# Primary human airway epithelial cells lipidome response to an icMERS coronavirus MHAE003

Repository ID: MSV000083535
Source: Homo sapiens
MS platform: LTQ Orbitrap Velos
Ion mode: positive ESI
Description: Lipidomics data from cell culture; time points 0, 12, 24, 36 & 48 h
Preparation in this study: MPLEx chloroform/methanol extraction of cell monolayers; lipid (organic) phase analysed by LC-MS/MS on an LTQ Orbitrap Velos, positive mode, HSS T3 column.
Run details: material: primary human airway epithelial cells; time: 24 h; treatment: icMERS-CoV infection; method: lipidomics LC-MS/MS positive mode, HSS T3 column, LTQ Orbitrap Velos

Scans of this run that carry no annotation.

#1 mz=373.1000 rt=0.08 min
<mz>105.035 151.053 160.043 192.016 218.102 224.143 285.008 286.008 287.006 298.908 303.344 357.066</mz>
<i>5 5 6 6 6 6 22 12 100 6 7 67</i>

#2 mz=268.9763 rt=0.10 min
<mz>68.042 93.113 109.132 127.156 129.119 133.079 134.014 135.142 149.157 163.210 169.143 179.176 202.096 205.215 209.205 212.182 223.121 225.278 228.098 233.268 251.264 255.744</mz>
<i>2 2 8 4 2 4 2 3 2 8 5 3 2 7 15 2 6 2 4 31 100 2</i>

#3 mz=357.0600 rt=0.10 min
<mz>91.057 171.162 249.189 266.069 268.993 270.974 281.112 285.009 286.009 287.006</mz>
<i>5 3 3 2 4 4 2 34 29 100</i>

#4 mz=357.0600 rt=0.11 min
<mz>115.039 245.281 267.213 268.114 269.079 270.086 271.147 281.094 282.197 287.195 294.167 297.204 299.271 311.308 317.071 323.052 328.360 330.085 334.817 339.320 340.372 341.304</mz>
<i>6 11 23 37 100 10 4 6 8 7 6 9 4 3 4 3 4 5 10 26 19 11</i>

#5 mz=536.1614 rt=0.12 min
<mz>149.044 167.055 221.084 223.063 225.043 239.094 281.050 297.079 299.061 326.965 341.016 344.975 355.067 359.028 415.035 433.045 503.105</mz>
<i>49 18 9 9 3 6 55 1 100 2 7 22 2 16 44 1 3</i>

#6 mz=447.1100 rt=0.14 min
<mz>106.923 119.001 149.044 151.041 169.818 227.038 253.155 318.692 342.018 343.015 346.979 359.027 360.026 361.025 417.099 431.075</mz>
<i>8 4 27 12 6 9 5 5 7 35 5 19 20 100 5 7</i>

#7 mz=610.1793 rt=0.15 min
<mz>149.044 167.055 221.083 225.042 239.094 266.997 268.977 281.050 285.009 299.061 339.038 344.975 355.069 359.028 373.079 400.983 415.035 418.993 489.056</mz>
<i>18 5 28 3 17 1 2 14 35 25 1 6 100 1 2 11 10 9 2</i>

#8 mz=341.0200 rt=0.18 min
<mz>91.057 100.943 106.933 125.984 170.978 195.097 209.788 230.219 264.755 271.186 303.994 304.016 324.986 330.068 341.016</mz>
<i>3 1 1 1 1 1 1 1 1 1 1 1 52 1 100</i>

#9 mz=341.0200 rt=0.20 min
<mz>73.031 127.990 185.097 203.233 224.770 239.254 242.961 251.260 252.172 253.190 271.291 281.276 282.346 283.188 310.756 314.201 322.750 323.365 324.404 325.209 326.154 327.226</mz>
<i>7 9 7 7 6 14 11 9 9 9 23 29 8 14 10 13 45 100 9 45 11 6</i>

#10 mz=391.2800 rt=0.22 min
<mz>113.085 149.063 167.113 260.174 261.205 262.069 279.217 280.163 306.279 307.360 328.316 329.179 331.345 332.248 346.287 348.009 349.183 355.360 360.986 363.219 373.378 374.347</mz>
<i>34 100 16 4 21 2 99 4 3 6 7 2 4 3 7 2 2 3 3 2 13 2</i>

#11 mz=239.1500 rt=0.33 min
<mz>134.042 139.165 140.053 141.107 151.186 155.124 163.133 169.179 175.201 179.188 180.068 181.196 193.243 194.007 195.203 196.224 197.104 198.040 203.246 221.275 222.125 222.856</mz>
<i>3 6 7 3 5 5 4 3 2 6 2 9 4 2 8 7 7 5 8 100 19 2</i>

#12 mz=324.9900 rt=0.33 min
<mz>109.101 309.962 324.986</mz>
<i>1 1 100</i>

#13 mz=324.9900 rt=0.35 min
<mz>97.087 123.061 143.888 153.149 171.145 179.224 181.165 193.204 205.227 212.154 221.222 234.141 236.226 239.257 265.194 278.280 281.224 282.259 297.182 306.267 307.338 308.272</mz>
<i>9 5 3 8 4 4 5 4 5 6 3 3 5 5 11 4 8 3 12 31 100 8</i>

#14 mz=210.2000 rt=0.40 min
<mz>113.133 124.085 138.161 151.991 153.194 166.070 183.178 192.163 193.245</mz>
<i>3 2 100 2 25 1 1 3 2</i>

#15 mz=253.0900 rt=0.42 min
<mz>107.114 109.065 113.963 123.103 138.169 143.126 152.914 153.913 155.112 167.154 169.221 179.214 180.226 183.219 195.208 196.251 197.024 209.234 211.076 225.272 234.229 235.291</mz>
<i>2 4 2 6 29 2 11 6 4 2 3 3 45 4 30 30 9 3 12 3 2 100</i>

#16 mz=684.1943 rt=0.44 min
<mz>267.081 281.059 295.198 341.138 342.120 355.162 429.185 445.298 489.340 499.555 624.414 640.201 651.401 666.205 667.331</mz>
<i>2 1 2 11 1 17 100 4 1 2 1 1 1 3 4</i>

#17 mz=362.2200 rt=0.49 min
<mz>115.125 189.011 199.219 203.058 227.176 232.218 264.180 267.146 281.281 290.207 299.296 302.192 303.185 304.009 317.251 318.191 321.156 327.403 344.283 345.210 346.154 354.196</mz>
<i>23 14 12 11 10 35 30 20 25 12 100 43 19 12 86 21 16 37 93 84 14 11</i>

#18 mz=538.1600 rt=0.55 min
<mz>149.044 150.044 151.041 167.055 221.084 223.064 225.046 239.095 281.050 282.050 283.048 299.061 300.062 301.058 343.017 344.976 345.976 346.973 359.028 361.025 416.035 417.034</mz>
<i>76 13 21 27 11 10 7 8 44 20 58 82 40 100 7 12 10 35 7 18 10 72</i>

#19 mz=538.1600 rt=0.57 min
<mz>281.135 282.139 283.238 478.238 504.459 505.270 520.165 521.278 522.108</mz>
<i>8 3 11 1 5 34 8 100 3</i>

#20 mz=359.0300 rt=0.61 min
<mz>141.029 149.151 172.225 205.159 213.142 219.263 257.883 269.156 271.267 272.011 287.270 296.009 299.128 300.284 300.997 313.371 314.330 315.211 330.251 340.300 341.311 342.289</mz>
<i>6 6 8 6 6 8 6 22 9 7 5 19 71 18 8 40 12 12 9 14 100 48</i>

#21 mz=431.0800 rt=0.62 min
<mz>91.057 98.984 149.044 150.044 151.041 167.055 168.054 169.052 208.952 210.949 225.041 227.039 326.983 341.015 342.016 343.015 344.992 359.027 360.027 361.025 395.067 413.075</mz>
<i>2 35 34 4 12 11 2 6 5 2 4 3 8 5 7 41 4 18 15 100 2 32</i>

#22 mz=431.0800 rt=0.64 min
<mz>211.174 294.225 311.388 319.093 321.018 333.169 341.191 342.149 343.098 343.798 344.405 349.409 361.052 368.364 371.207 373.245 386.759 389.376 413.202 414.288 423.286</mz>
<i>1 1 1 6 10 3 20 19 100 3 2 2 3 2 2 1 2 1 19 5 2</i>

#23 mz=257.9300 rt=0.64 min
<mz>98.975 113.059 128.860 159.169 196.964 232.975 234.266 250.103 257.932</mz>
<i>21 20 16 12 19 19 12 15 100</i>

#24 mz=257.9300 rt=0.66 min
<mz>95.071 111.124 150.172 155.184 156.114 173.206 181.009 183.940 197.106 198.036 198.960 212.151 213.254 214.090 215.045 216.225 217.194 223.265 239.268 240.278 241.266 243.930</mz>
<i>7 8 5 9 15 11 7 6 26 19 6 13 40 17 9 16 18 13 22 83 100 5</i>

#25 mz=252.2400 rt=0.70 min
<mz>112.110 135.128 138.182 138.871 140.162 140.986 153.155 153.953 173.175 175.101 176.178 178.197 179.114 189.213 194.126 196.227 208.233 210.942 212.015 217.213 223.189 235.269</mz>
<i>3 3 100 4 67 3 87 11 2 2 4 3 1 1 2 3 3 11 2 1 6 19</i>

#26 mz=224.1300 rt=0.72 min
<mz>58.038 139.140 142.103 148.985 152.181 152.904 154.121 162.954 164.115 177.101 177.885 180.129 183.226 188.164 189.830 191.981 205.111 207.242 208.184 219.915</mz>
<i>8 20 6 10 100 7 6 4 25 9 9 29 7 18 12 7 27 68 16 7</i>

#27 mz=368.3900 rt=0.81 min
<mz>105.953 139.091 179.090 238.901 247.915 265.333 268.982 270.842 276.303 283.348 297.270 305.127 308.148 309.167 311.163 323.169 325.214 327.136 349.145 350.294 351.394 352.408</mz>
<i>9 12 9 8 13 18 8 22 9 9 10 25 41 48 10 56 14 47 8 100 62 9</i>

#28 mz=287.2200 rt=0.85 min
<mz>98.983 99.101 106.923 125.000 127.038 128.953 160.976 177.067 185.117 203.128 207.919 220.923 224.965 232.877 251.217</mz>
<i>3 2 2 4 3 7 4 100 7 5 2 2 8 3 2</i>

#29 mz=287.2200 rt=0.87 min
<mz>108.916 144.841 167.216 169.133 177.197 187.115 189.132 195.225 197.151 213.133 221.947 222.961 229.073 230.293 231.065 242.294 243.127 246.110 259.257 263.799 270.259 271.248</mz>
<i>8 8 13 6 75 17 10 31 13 17 7 8 20 21 10 20 60 25 24 6 100 34</i>

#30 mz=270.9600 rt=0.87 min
<mz>99.954 107.112 119.088 198.906 210.883 234.226</mz>
<i>41 48 42 100 41 50</i>

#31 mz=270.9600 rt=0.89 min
<mz>90.996 108.965 130.062 131.040 137.993 151.095 155.198 159.080 169.849 183.109 187.191 197.216 211.257 217.153 225.260 229.125 234.232 239.291 245.244 253.137 254.065 262.933</mz>
<i>2 2 5 5 2 4 5 4 4 7 9 9 15 6 16 8 3 4 2 100 33 4</i>

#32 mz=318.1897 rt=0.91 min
<mz>88.111 97.116 99.059 143.029 157.186 173.202 177.992 199.175 212.189 215.194 215.868 219.113 255.310 258.155 259.103 260.885 273.323 276.088 277.214 283.168 300.269 301.282</mz>
<i>4 4 6 6 19 8 8 7 7 8 5 12 13 22 14 9 35 6 5 9 39 100</i>

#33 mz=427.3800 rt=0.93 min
<mz>111.108 129.056 185.186 203.223 269.243 270.014 287.361 288.131 297.306 315.343 329.214 338.050 339.291 340.266 364.361 367.182 368.226 382.420 384.206 409.429 410.338 418.415</mz>
<i>10 22 14 2 100 4 29 4 13 28 2 3 3 3 6 8 3 3 4 16 3 2</i>

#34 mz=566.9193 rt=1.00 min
<mz>151.087 307.260 376.393 422.330 453.322 469.272 477.122 493.403 503.526 506.557 507.420 509.614 511.411 512.948 519.272 523.315 526.017 531.239 544.080 548.674 549.652 550.689</mz>
<i>13 15 13 22 11 29 18 12 13 24 31 27 27 12 14 19 52 13 13 100 91 19</i>

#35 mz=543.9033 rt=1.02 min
<mz>191.239 300.163 365.379 367.388 403.167 413.465 423.334 431.289 446.389 450.198 454.166 455.335 463.362 481.407 482.346 499.094 500.181 508.810 509.597 525.745 526.466 527.296</mz>
<i>32 21 30 17 17 19 43 38 18 29 20 23 17 56 19 86 93 30 50 100 98 83</i>

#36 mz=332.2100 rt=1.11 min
<mz>153.202 183.158 195.212 199.239 211.139 227.214 231.286 243.193 254.096 255.140 258.315 270.211 272.043 273.070 287.318 288.247 290.364 302.685 314.279 315.262 316.190 320.178</mz>
<i>5 7 5 5 7 12 7 5 14 9 7 8 6 6 41 12 38 12 64 100 11 6</i>

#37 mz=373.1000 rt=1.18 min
<mz>93.004 102.964 145.816 185.154 268.980 285.010 286.010 287.006 301.056 357.067</mz>
<i>8 6 6 7 6 30 17 100 11 58</i>

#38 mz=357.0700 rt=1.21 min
<mz>178.018 260.966 270.975 285.009 286.009 287.006 323.018 328.730 341.031 351.104 357.067</mz>
<i>1 1 2 10 11 37 2 1 1 1 100</i>

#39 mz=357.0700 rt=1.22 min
<mz>105.016 133.129 184.191 227.043 267.191 268.215 269.117 269.885 282.333 286.237 294.159 297.106 297.982 311.338 312.317 313.081 315.163 339.268 340.166 341.215 348.273 348.887</mz>
<i>8 11 6 10 40 29 100 16 12 8 8 43 11 10 11 7 22 95 64 12 8 7</i>

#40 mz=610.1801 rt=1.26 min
<mz>149.044 167.055 221.084 225.042 239.094 266.999 268.977 281.050 285.009 299.061 344.975 355.069 359.028 373.080 400.984 415.035 418.994 489.054</mz>
<i>16 6 26 3 16 1 1 12 29 23 5 100 1 2 10 10 9 2</i>

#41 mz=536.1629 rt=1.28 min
<mz>149.044 167.055 221.084 223.063 225.042 239.094 281.050 283.029 297.082 299.061 326.964 341.017 344.975 355.068 359.027 415.035 503.105</mz>
<i>48 16 9 9 4 5 54 1 1 100 2 7 22 2 15 44 3</i>

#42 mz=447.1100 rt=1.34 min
<mz>93.089 130.891 149.044 168.948 227.027 236.021 256.927 341.023 342.016 343.015 349.277 359.025 360.030 361.025</mz>
<i>4 6 26 5 5 5 5 7 9 45 6 15 16 100</i>

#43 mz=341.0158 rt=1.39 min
<mz>153.163 228.280 254.302 257.201 265.267 277.275 280.306 281.245 281.889 282.704 283.352 297.037 300.096 300.896 311.381 314.107 321.717 323.236 324.209 325.229 326.118 326.941</mz>
<i>3 4 7 4 3 3 4 26 9 6 8 17 8 3 5 4 7 100 7 39 4 3</i>

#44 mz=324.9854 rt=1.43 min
<mz>109.126 150.078 169.077 171.145 195.930 209.220 211.180 226.271 229.283 237.271 243.230 247.240 251.267 265.153 279.318 281.260 282.140 283.260 289.149 306.351 307.297 308.190</mz>
<i>10 7 7 9 6 7 12 7 9 8 9 8 7 21 15 11 10 14 8 55 100 12</i>

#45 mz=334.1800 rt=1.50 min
<mz>97.110 99.089 101.094 111.140 113.113 123.072 125.168 137.033 167.106 171.153 206.237 209.094 213.202 271.245 274.930 289.205 290.119 291.190 298.126 299.236 303.935 317.212</mz>
<i>35 15 24 26 26 16 36 17 35 37 22 14 14 61 21 40 19 14 19 33 15 100</i>

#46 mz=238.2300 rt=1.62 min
<mz>104.924 111.082 124.128 126.139 129.105 139.156 139.908 148.997 150.126 165.190 166.974 177.073 178.197 192.945 194.199 196.149 197.088 198.027 203.005 219.233 220.221 221.276</mz>
<i>4 4 83 28 3 100 5 3 3 7 15 3 8 11 3 12 60 8 3 4 62 15</i>

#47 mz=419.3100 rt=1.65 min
<mz>123.058 172.193 178.093 275.295 277.296 286.313 293.285 317.266 321.264 356.280 359.237 360.141 363.355 374.367 375.389 376.177 377.282 378.390 383.665 384.447 401.372 402.192</mz>
<i>6 5 6 36 6 6 21 5 7 18 57 10 8 27 23 5 19 6 11 12 100 40</i>

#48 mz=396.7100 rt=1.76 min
<mz>102.094 141.117 193.221 267.323 298.347 299.218 309.137 310.215 313.013 333.282 337.103 338.190 339.286 351.227 353.129 355.180 360.208 361.354 369.383 378.373 379.288 380.245</mz>
<i>6 7 7 10 8 17 11 6 6 10 60 13 9 9 8 16 6 7 8 43 100 16</i>

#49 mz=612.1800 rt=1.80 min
<mz>149.044 167.055 221.084 222.084 223.080 239.094 241.090 281.050 283.048 285.009 287.006 299.061 300.061 301.058 355.068 356.069 357.066 402.981 416.034 417.033 420.990 491.052</mz>
<i>13 4 19 5 9 10 6 7 5 10 7 12 6 10 57 38 100 7 5 10 6 5</i>

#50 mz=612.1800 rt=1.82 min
<mz>221.264 281.241 282.256 283.237 355.225 356.248 357.229 358.151 371.264 373.366 415.279 416.231 515.104 532.054 549.524 552.083 552.981 554.102 579.349 580.338 594.215 595.406</mz>
<i>4 3 2 3 47 34 100 3 4 4 1 1 1 1 2 2 2 2 7 1 3 7</i>

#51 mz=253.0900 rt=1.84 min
<mz>95.054 124.104 167.118 169.191 173.121 175.148 180.230 182.154 182.989 195.210 197.198 210.168 212.034 218.753 220.909 225.286 236.272</mz>
<i>4 4 4 12 4 4 100 7 3 48 18 3 18 4 9 4 43</i>

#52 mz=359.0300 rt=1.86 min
<mz>165.090 174.209 207.154 251.043 269.170 271.159 284.752 286.959 293.275 296.157 299.027 300.277 301.335 302.336 314.368 323.366 324.340 340.285 341.223 342.243 343.080 357.184</mz>
<i>8 7 7 7 10 16 10 8 12 22 100 24 8 12 31 9 12 14 98 38 10 6</i>

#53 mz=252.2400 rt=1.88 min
<mz>60.055 84.037 102.109 111.148 113.867 120.917 124.128 126.121 140.090 178.003 189.216 191.821 192.970 207.069 209.195 211.143 234.253 248.910</mz>
<i>2 1 2 2 1 3 3 2 100 2 1 5 14 3 4 6 43 2</i>

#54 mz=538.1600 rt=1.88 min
<mz>149.044 150.043 151.041 167.055 169.053 221.084 223.065 239.095 281.050 282.050 283.048 299.061 300.062 301.058 343.014 346.973 359.028 361.026 415.035 416.037 417.034 505.103</mz>
<i>59 7 19 21 6 9 10 8 52 21 50 84 40 100 7 17 8 22 10 13 92 22</i>

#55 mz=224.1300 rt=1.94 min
<mz>60.067 112.139 128.004 152.158 164.153 165.175 166.211 178.141 181.183 196.804 208.154</mz>
<i>5 4 3 100 42 31 8 11 13 3 9</i>

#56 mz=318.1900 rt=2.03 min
<mz>86.933 124.939 155.141 169.137 203.257 209.105 213.202 217.188 236.110 240.750 246.189 255.078 259.121 265.298 274.129 283.269 291.134 298.924 300.291 301.184 302.049 305.145</mz>
<i>13 10 21 9 9 31 13 14 11 24 9 46 37 18 17 25 10 9 91 100 19 10</i>

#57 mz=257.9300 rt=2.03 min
<mz>98.975 102.039 110.003 116.979 190.153 194.927 257.932</mz>
<i>11 7 7 7 7 8 100</i>

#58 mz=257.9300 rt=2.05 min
<mz>85.004 147.963 149.172 152.154 172.122 173.209 177.135 186.097 195.244 197.099 198.253 201.078 214.243 215.935 217.058 223.159 227.216 229.220 238.872 240.132 241.303 241.939</mz>
<i>4 3 3 6 3 6 3 5 10 16 28 5 17 16 23 11 4 4 12 100 73 3</i>

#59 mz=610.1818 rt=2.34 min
<mz>149.044 167.055 221.084 225.043 239.094 266.998 268.978 281.051 285.009 299.061 344.975 355.069 373.081 400.984 415.035 418.994 489.054</mz>
<i>15 6 27 3 15 2 1 12 29 23 6 100 2 10 10 8 3</i>

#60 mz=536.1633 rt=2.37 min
<mz>149.045 167.055 221.084 223.063 225.042 239.094 281.051 283.030 297.081 299.061 326.965 341.017 344.976 355.070 359.028 415.036 503.106</mz>
<i>48 16 11 10 4 6 54 1 1 100 3 6 21 2 16 42 3</i>

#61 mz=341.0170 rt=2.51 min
<mz>91.058 106.921 123.117 221.109 313.164 324.986 341.016</mz>
<i>2 1 1 1 1 39 100</i>

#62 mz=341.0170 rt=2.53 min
<mz>97.107 125.124 127.141 179.211 213.194 221.066 243.101 260.891 265.263 280.053 281.076 283.221 295.334 299.108 304.207 305.371 309.161 313.257 323.276 324.005 325.125 326.192</mz>
<i>5 7 6 8 6 5 20 7 5 7 27 7 9 9 6 17 6 24 100 11 24 8</i>

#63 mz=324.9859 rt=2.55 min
<mz>83.037 148.194 148.936 165.211 176.135 177.230 179.079 206.169 207.242 213.199 233.235 237.964 246.303 261.279 263.324 265.276 270.925 279.237 293.129 305.312 307.379 308.228</mz>
<i>7 4 4 6 9 9 6 11 6 9 4 9 7 13 7 10 4 13 6 5 100 15</i>
